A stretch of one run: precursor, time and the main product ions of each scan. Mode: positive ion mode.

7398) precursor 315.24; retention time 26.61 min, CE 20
Large [above 25% of base peak] | 315.24

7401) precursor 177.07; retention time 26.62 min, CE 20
Large [above 25% of base peak] | 118.09

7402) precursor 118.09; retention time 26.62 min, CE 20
Large [above 25% of base peak] | 118.09

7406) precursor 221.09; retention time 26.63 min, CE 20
Large [above 25% of base peak] | 98.98

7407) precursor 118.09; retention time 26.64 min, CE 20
Large [above 25% of base peak] | 118.09

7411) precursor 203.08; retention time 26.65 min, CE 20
Large [above 25% of base peak] | 101.01, 119.02, 137.04

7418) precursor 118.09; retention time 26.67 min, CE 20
Large [above 25% of base peak] | 118.09

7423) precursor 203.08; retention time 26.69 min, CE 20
Large [above 25% of base peak] | 101.01, 119.02, 137.03

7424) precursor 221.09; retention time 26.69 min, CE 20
Large [above 25% of base peak] | 98.98

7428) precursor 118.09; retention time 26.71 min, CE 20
Large [above 25% of base peak] | 118.09

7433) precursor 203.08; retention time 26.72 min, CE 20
Large [above 25% of base peak] | 101.01, 119.02

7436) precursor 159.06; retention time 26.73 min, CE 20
Large [above 25% of base peak] | 98.98

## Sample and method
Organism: Homo sapiens
MS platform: Bruker Impact II QqTOF
Material: serum
Clinical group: compensated NAFLD-related cirrhosis
Method: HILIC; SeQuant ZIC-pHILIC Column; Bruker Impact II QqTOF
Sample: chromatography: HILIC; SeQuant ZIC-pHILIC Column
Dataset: Cirrhosis-related metabolomics study
Accession: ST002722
